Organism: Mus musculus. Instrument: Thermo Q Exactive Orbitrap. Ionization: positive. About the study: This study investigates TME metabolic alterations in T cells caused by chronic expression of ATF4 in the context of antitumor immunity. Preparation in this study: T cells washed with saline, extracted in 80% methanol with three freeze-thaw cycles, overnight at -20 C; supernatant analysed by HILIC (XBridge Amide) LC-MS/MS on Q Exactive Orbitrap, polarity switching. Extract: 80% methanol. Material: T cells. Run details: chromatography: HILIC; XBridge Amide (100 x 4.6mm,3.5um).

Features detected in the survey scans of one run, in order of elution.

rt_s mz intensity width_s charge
96 73.0760 5.3e5 5 -
101 90.0549 1.4e6 74 -
101 120.0807 7.1e5 31 -
105 105.0423 6.0e5 55 -
112 98.0712 6.1e5 7 -
127 81.0448 3.7e6 9 -
129 83.0603 8.1e6 16 -
134 83.0603 7.7e6 12 -
141 104.1069 6.6e5 10 1
143 230.1397 2.7e6 9 1
146 83.0603 6.7e6 7 1
146 166.0860 4.5e6 12 -
146 171.1489 1.1e6 14 -
150 124.0869 2.1e6 69 -
150 146.1650 2.0e6 16 1
158 105.0423 5.4e5 12 -
160 492.3232 6.3e6 9 1
160 513.2526 5.0e5 7 1
160 475.2963 4.9e5 9 1
162 171.1490 9.0e5 14 -
167 83.0603 7.1e6 7 -
167 704.4679 8.8e5 7 1
167 344.2245 6.4e5 8 1
167 687.4415 5.9e5 7 1
169 690.4523 1.2e6 7 1
169 676.4366 1.1e6 7 1
169 673.4255 7.5e5 7 1
169 330.2088 7.5e5 7 1
169 659.4110 6.0e5 7 1
170 662.4221 5.0e5 7 1
175 654.3308 7.9e6 7 1
175 171.1490 9.3e5 7 -
177 79.9897 9.8e5 13 -
177 680.4785 6.5e5 12 1
177 136.9401 5.1e5 49 -
179 670.3259 5.0e5 7 1
182 166.0862 3.8e6 13 -
182 502.3162 1.1e6 7 -
182 409.2803 9.7e5 7 1
182 171.1491 9.1e5 86 -
182 399.2503 7.7e5 5 -
182 325.2269 7.2e5 7 -
184 393.2855 3.4e8 8 1
184 768.5359 3.9e7 8 1
184 376.2585 3.6e7 8 1
184 414.2148 5.0e6 25 1
184 789.4654 2.9e6 10 1
184 538.5194 2.2e6 12 1
184 85.3921 1.6e6 8 -
184 85.3907 9.2e5 8 -
184 507.3541 7.3e5 8 1
184 85.5036 6.5e5 8 -
186 83.0603 8.4e6 20 -
186 81.0447 3.4e6 42 -
186 393.3127 1.6e6 10 1
186 751.5087 1.3e6 8 1
186 458.3476 1.0e6 8 1
186 398.2408 1.0e6 22 1
186 98.3201 8.3e5 10 -
186 773.4915 8.2e5 10 1
187 502.3739 1.6e6 7 1
187 434.3122 1.5e6 15 1
187 766.5572 1.3e6 8 1
187 523.3030 1.0e6 5 -
187 428.3559 5.9e5 8 1
187 393.3202 5.2e5 12 -
189 432.2377 7.5e6 8 1
189 372.2927 2.6e6 7 1
189 453.1670 2.2e6 5 1
189 546.4003 2.1e6 7 1
189 567.3287 1.2e6 7 -
189 599.3900 9.0e5 8 1
189 473.2640 7.2e5 5 -
189 416.2119 6.0e5 12 1
190 634.4514 2.7e6 7 1
190 590.4259 2.4e6 7 1
190 611.3542 1.6e6 7 1
190 655.3809 1.6e6 7 1
190 404.2177 1.3e6 8 1
190 479.3588 7.4e5 7 1
192 404.2063 3.9e7 7 1
192 387.1802 8.1e6 7 1
192 425.1357 7.1e6 8 1
192 678.4768 2.2e6 7 1
192 445.2329 1.8e6 8 1
192 790.3774 1.2e6 7 -
192 387.1928 1.2e6 7 1
192 811.3070 1.1e6 5 1
192 699.4061 1.0e6 7 1
192 225.1960 8.7e5 7 1
192 409.1616 7.5e5 8 1
194 722.5034 2.0e6 7 1
194 766.5281 1.2e6 8 1
194 228.1957 1.2e6 8 1
194 743.4327 1.1e6 7 1
194 309.2282 9.7e5 7 -
194 150.0583 9.3e5 37 -
194 292.2018 5.1e5 7 -
195 391.2702 1.4e6 7 1
195 810.5558 1.1e6 7 1
195 787.4579 7.4e5 7 1
195 831.4850 6.4e5 7 -
195 854.5810 5.8e5 7 1
201 420.2013 1.6e6 9 1
202 90.0550 8.2e5 53 -
204 316.2114 1.3e6 10 1
206 83.0603 7.2e6 19 -
206 419.1696 8.8e5 17 1
208 466.1751 3.1e6 9 1
209 118.0862 4.6e6 9 -
209 81.0448 2.9e6 9 -
209 485.3583 1.1e6 12 1
211 132.1019 1.9e7 9 1
211 166.0862 3.7e6 29 -
211 700.5705 2.1e6 9 1
211 436.1962 9.9e5 14 1
218 83.0604 7.1e6 27 -
218 832.5843 1.2e6 9 1
220 808.5833 4.8e6 8 1
220 806.5683 2.4e6 8 1
220 834.5994 2.0e6 7 1
220 836.6133 1.7e6 8 1
220 794.6038 1.4e6 7 1
220 370.4040 1.2e6 10 1
220 792.5882 6.3e5 7 1
221 782.5677 1.0e7 7 1
221 810.5988 7.4e6 7 1
221 768.5881 2.0e6 7 1
221 838.6287 1.1e6 8 1
221 780.5522 1.1e6 7 1
221 796.6182 8.3e5 7 1
221 342.3727 5.5e5 8 1
223 786.5986 1.6e7 8 1
223 784.5827 6.9e6 7 1
223 744.5893 1.5e6 8 1
223 756.5520 1.5e6 8 1
223 748.5261 1.2e6 7 1
223 750.5408 1.2e6 8 1
223 772.5827 1.2e6 8 1
223 87.3991 6.1e5 8 -
225 760.5827 4.5e7 8 1
225 758.5675 1.7e7 7 1
225 746.6046 5.2e6 8 1
225 718.5732 2.3e6 8 1
225 724.5267 2.1e6 8 1
225 84.5085 1.8e6 7 -
225 774.5978 1.1e6 8 1
225 766.5364 1.0e6 8 1
225 84.5069 8.8e5 10 -
225 84.6200 8.2e5 8 -
225 84.2845 6.9e5 7 -
225 772.6189 6.7e5 10 1
225 792.5519 6.2e5 8 1
225 764.5207 5.1e5 7 1
226 732.5529 3.5e7 7 1
226 734.5674 1.8e7 8 1
226 788.6133 7.2e6 10 1
226 730.5374 3.2e6 8 1
226 746.5683 2.6e6 8 1
226 314.3415 2.5e6 8 1
226 768.5516 2.4e6 8 1
226 720.5880 1.7e6 8 1
226 752.5566 1.5e6 8 1
226 81.3939 1.5e6 7 -
226 720.5517 1.2e6 8 1
226 740.5217 1.2e6 7 1
226 692.5572 9.2e5 8 1
226 416.2277 8.7e5 7 1
226 81.3925 7.2e5 7 -
226 81.5054 6.3e5 7 -
226 794.5666 6.1e5 8 1
226 81.6178 5.9e5 7 -
228 706.5369 1.3e7 7 1
228 704.5214 4.3e6 8 1
228 678.5054 2.8e6 8 1
228 718.5367 1.2e6 8 1
228 744.5524 1.0e6 10 1
228 702.5411 7.8e5 8 1
228 716.5212 5.3e5 7 1
228 692.5207 5.1e5 8 1
230 251.1278 7.6e5 10 -
230 286.3102 6.5e5 7 -
230 300.2895 6.1e5 8 -
231 388.2538 1.1e7 10 1
231 284.3310 1.0e7 5 1
231 432.2801 1.0e7 8 1
231 476.3065 8.6e6 7 1
231 344.2276 8.3e6 20 1
231 496.3398 7.1e6 5 1
231 703.5735 6.0e6 5 1
231 520.3329 5.8e6 5 1
231 564.3584 3.1e6 5 1
231 524.3714 2.8e6 5 1
231 301.2847 2.6e6 5 1
231 81.0447 2.6e6 5 -
231 522.3557 1.8e6 5 1
231 298.3466 1.7e6 5 1
231 324.2431 1.6e6 5 1
231 256.2998 1.6e6 5 1
231 312.3622 1.4e6 5 -
231 608.3852 1.3e6 5 1
231 343.2952 1.3e6 5 -
231 272.2583 1.2e6 7 -
231 309.1265 1.1e6 7 1
231 230.2478 1.1e6 5 1
231 244.1907 1.0e6 7 1
231 329.3158 9.1e5 5 -
231 530.2881 8.0e5 5 1
231 813.6818 7.8e5 5 1
231 652.4108 7.2e5 5 1
231 837.5288 7.2e5 7 1
231 482.3604 6.8e5 5 -
231 494.3240 6.8e5 5 1
231 270.3154 6.0e5 5 -
231 502.2928 6.0e5 5 -
231 372.2432 5.9e5 7 -
231 701.5571 5.5e5 5 -
231 468.3083 5.4e5 5 -
231 585.3742 5.2e5 8 -
231 840.5719 5.1e5 5 1
231 811.6656 4.9e5 5 -
231 371.3265 4.9e5 5 -
233 300.2014 4.0e6 34 1
233 453.2095 2.8e6 10 1
233 409.1831 2.5e6 20 1
233 497.2359 2.2e6 8 1
233 541.2623 1.4e6 7 1
233 585.2879 7.3e5 7 1
235 173.1284 5.5e5 51 -
240 124.0869 6.3e5 12 -
243 123.0553 9.0e5 10 -
245 365.1568 1.8e6 35 1
253 83.0604 6.8e6 22 -
253 64.0159 7.4e5 129 -
255 393.2857 3.3e6 7 1
255 321.1307 1.4e6 44 -
255 256.1754 1.1e6 39 1
255 277.1046 8.7e5 48 -
255 239.1488 6.7e5 37 1
255 298.0966 6.1e5 29 1
256 166.0862 4.2e6 36 -
256 81.0447 2.8e6 40 -
256 123.0553 1.5e6 19 1
256 124.0869 9.6e5 39 1
256 195.1227 6.5e5 44 -
258 132.1019 2.4e7 49 1
258 150.0583 9.8e5 56 -
258 125.0709 6.7e5 46 -
260 83.0603 7.1e6 14 -
265 118.0862 5.6e6 83 -
274 394.2889 5.8e5 7 -
275 150.0582 1.0e6 26 -
275 171.1491 1.0e6 14 -
275 90.0549 9.3e5 70 -
277 133.1051 1.6e6 57 -
280 81.0448 3.0e6 10 -
289 83.0603 7.5e6 7 -
289 95.0603 1.0e6 125 1
293 83.0603 6.8e6 10 -
296 171.1490 9.3e5 21 -
299 166.0861 4.3e6 46 -
303 81.0447 3.2e6 10 -
303 171.1490 9.4e5 9 -
303 123.0552 7.7e5 31 -
305 393.1727 6.9e6 33 1
315 340.3932 5.2e6 10 1
315 312.3621 1.7e6 10 1
317 284.3309 8.0e6 9 1
317 83.0603 6.9e6 22 -
320 256.2997 1.1e6 12 1
327 324.2430 1.2e7 9 1
327 372.2428 1.1e7 7 1
330 79.9897 1.3e6 57 -
332 358.2271 8.5e6 7 1
337 296.2116 5.7e6 7 1
337 344.2114 2.1e6 7 1
339 81.0447 2.9e6 16 -
339 208.1541 6.2e5 46 1
344 166.0861 3.9e6 30 -
344 136.9401 1.1e6 105 1
346 83.0603 5.9e6 23 -
346 125.0709 5.9e5 62 -
346 230.1397 5.8e5 105 -
348 81.0447 2.9e6 28 -
353 118.0862 5.6e6 52 -
355 90.0549 9.0e5 50 -
356 212.1180 6.0e6 7 1
360 83.0603 5.7e6 9 -
362 130.1590 7.0e6 9 1
362 146.1650 3.9e6 33 1
363 120.9662 6.8e5 105 -
365 83.0603 5.8e6 10 -
365 210.1347 7.0e5 21 1
365 105.0423 5.7e5 42 1
367 139.0500 1.2e6 21 1
370 122.0811 1.2e6 233 -
370 105.0423 4.9e5 17 -
372 81.0447 2.5e6 14 -
372 124.0869 2.0e6 62 1
374 132.1018 2.5e7 69 1
374 150.0582 1.0e6 33 -
375 171.1490 1.7e6 71 -
375 155.1540 6.9e5 9 1
384 83.0603 5.4e6 31 -
384 90.0549 8.3e5 24 -
389 171.1490 1.2e7 10 1
391 166.0861 4.3e6 41 -
391 150.0582 1.1e6 17 -
393 393.2855 2.4e6 7 1
393 114.0662 6.7e5 19 1
394 133.1054 1.3e6 9 -
396 202.1800 2.7e6 10 1
401 81.0447 1.8e6 17 -
403 177.0434 6.5e5 22 -
403 179.0404 6.4e5 22 -
405 713.0651 4.2e6 21 1
405 711.0682 3.7e6 21 1
405 717.0592 1.9e6 21 1
405 709.0712 1.8e6 21 1
408 130.0499 1.0e6 36 1
415 302.1956 1.7e6 9 1
415 124.0869 1.4e6 55 1
415 150.0582 1.1e6 28 -
419 166.0861 4.4e6 7 -
420 171.1490 1.0e6 7 -
422 314.1803 7.0e5 10 1
424 125.0709 5.6e5 153 -
429 291.0835 1.2e6 10 1
429 270.1543 6.4e5 12 1
431 393.2852 1.3e6 7 1
431 275.1097 7.6e5 10 1
431 434.3117 7.4e5 7 1
432 232.1539 1.5e6 23 1
434 81.0447 1.9e6 24 -
434 220.1176 8.8e5 9 1
434 231.0835 6.6e5 9 1
436 150.1123 1.4e6 10 1
436 247.0574 7.1e5 9 1
438 166.0860 5.1e6 19 -
439 83.0603 4.5e6 33 -
439 181.0282 8.1e5 57 1
439 165.0507 6.3e5 57 1
441 79.9896 1.6e6 29 -
443 434.3117 7.0e5 16 1
448 166.0860 5.3e6 34 -
448 79.9896 1.7e6 64 -
452 100.1120 1.9e6 12 1
453 139.0500 1.8e6 9 1
460 136.9400 1.6e6 40 -
465 81.0447 1.8e6 19 -
467 86.0963 1.7e6 12 1
467 158.1649 9.9e5 22 1
469 239.1056 1.2e7 7 1
469 277.0613 2.4e6 7 1
469 261.0875 7.7e5 7 -
470 118.0862 6.7e6 67 -
472 132.1017 3.6e7 269 1
472 86.0963 1.9e6 84 1
472 171.1489 1.1e6 188 -
472 72.0808 6.6e5 137 -
474 158.1538 6.7e6 9 1
476 81.0447 1.8e6 10 -
479 218.1383 1.3e6 17 1
479 393.2851 5.3e5 21 1
481 166.0860 4.7e6 22 -
481 83.0603 4.6e6 15 -
481 199.1803 4.3e6 9 1
481 81.0447 1.9e6 21 -
483 119.0895 6.3e5 12 -
484 185.1646 3.2e7 10 1
486 302.2432 2.5e6 9 1
488 150.0581 1.9e6 101 1
488 105.0423 6.0e5 81 -
489 74.0964 2.9e6 10 1
493 119.0895 1.1e6 17 1
495 118.0861 2.4e7 24 1
495 162.0758 4.6e6 22 1
495 156.0419 1.2e6 16 1
495 140.0680 6.5e5 16 1
496 176.1391 5.3e6 17 1
500 134.1173 1.3e6 10 1
500 434.3116 5.6e5 14 1
502 105.0422 7.2e5 22 -
503 173.1646 2.3e6 9 1
503 104.1069 5.8e5 9 1
510 60.0446 5.1e5 26 -
512 182.0809 5.1e5 20 1
513 239.1056 5.0e6 8 1
513 83.0603 4.7e6 27 -
515 128.0176 1.6e6 15 -
515 79.9896 1.3e6 27 -
515 64.0159 9.4e5 91 1
515 277.0613 5.1e5 8 1
517 146.1650 1.7e7 62 1
517 204.1227 5.9e6 17 1
517 81.0447 2.0e6 31 -
517 72.0808 7.4e5 67 -
517 203.2227 6.4e5 60 1
517 129.1385 6.3e5 34 1
517 95.0603 5.7e5 26 -
